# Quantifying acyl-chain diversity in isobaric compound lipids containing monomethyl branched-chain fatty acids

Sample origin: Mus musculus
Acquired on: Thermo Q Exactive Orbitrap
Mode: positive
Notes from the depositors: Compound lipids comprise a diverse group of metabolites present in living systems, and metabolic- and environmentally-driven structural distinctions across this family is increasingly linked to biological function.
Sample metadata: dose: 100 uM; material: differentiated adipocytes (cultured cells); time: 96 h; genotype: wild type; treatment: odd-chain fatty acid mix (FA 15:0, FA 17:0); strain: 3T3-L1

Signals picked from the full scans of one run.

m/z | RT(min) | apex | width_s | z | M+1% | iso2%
876.8011 | 17.84 | 2.9e5 | 2 | 1 | 84 | -
427.3779 | 17.85 | 2.5e6 | 6 | 1 | 26 | 4
472.4356 | 17.85 | 1.3e6 | 6 | 1 | 34 | 5
449.3601 | 17.85 | 8.6e5 | 5 | - | - | -
315.2526 | 17.85 | 3.7e5 | 7 | 1 | 23 | -
859.6056 | 17.85 | 5.1e5 | 38 | - | - | -
469.3284 | 17.86 | 1.8e6 | 41 | 1 | 30 | 6
493.4075 | 17.86 | 1.2e6 | 233 | - | - | -
860.6092 | 17.87 | 3.1e5 | 38 | - | - | -
485.3025 | 17.87 | 2.9e5 | 42 | - | - | -
547.4719 | 17.89 | 3.7e5 | 7 | - | - | -
520.4357 | 17.93 | 4.0e5 | 45 | - | - | -
736.4908 | 17.94 | 2.3e6 | 5 | 1 | 43 | 15
780.4546 | 17.94 | 4.0e5 | 5 | 1 | 48 | -
758.4727 | 17.94 | 6.7e5 | 6 | 1 | 42 | 16
822.7537 | 17.96 | 9.8e5 | 2 | 1 | 57 | -
848.7694 | 17.96 | 8.9e5 | 2 | 1 | 52 | -
820.7383 | 17.96 | 8.0e5 | 2 | 1 | 51 | -
850.7847 | 17.96 | 7.9e5 | 2 | 1 | 58 | -
824.7680 | 17.96 | 5.4e5 | 2 | 1 | 45 | -
836.7694 | 17.96 | 3.8e5 | 2 | 1 | 49 | -
846.7537 | 17.96 | 3.6e5 | 2 | 1 | 50 | -
876.8008 | 17.96 | 3.5e5 | 2 | 1 | 71 | -
778.5373 | 17.96 | 3.3e5 | 6 | 1 | 57 | -
728.5220 | 17.98 | 2.9e5 | 6 | 1 | 42 | -
512.5034 | 18.05 | 1.4e6 | 6 | 1 | 36 | 9
678.5061 | 18.05 | 1.4e6 | 6 | 1 | 46 | 9
697.5251 | 18.07 | 9.4e5 | 6 | 1 | 44 | 10
805.5553 | 18.07 | 1.1e6 | 7 | 1 | 30 | 7
429.3722 | 18.07 | 3.4e5 | 6 | 1 | 36 | -
826.5353 | 18.07 | 3.3e5 | 6 | 1 | 56 | 17
850.7847 | 18.07 | 2.8e5 | 1 | - | - | -
766.5377 | 18.10 | 3.1e6 | 6 | 1 | 48 | 14
788.5197 | 18.10 | 5.6e5 | 6 | 1 | 43 | 11
311.2576 | 18.13 | 6.0e5 | 9 | - | - | -
339.2889 | 18.14 | 6.2e5 | 8 | 1 | 23 | -
822.7535 | 18.16 | 9.1e5 | 2 | 1 | 57 | -
850.7846 | 18.16 | 8.8e5 | 2 | 1 | 51 | -
848.7693 | 18.16 | 7.7e5 | 2 | 1 | 58 | -
716.5219 | 18.16 | 7.2e5 | 7 | 1 | 41 | 9
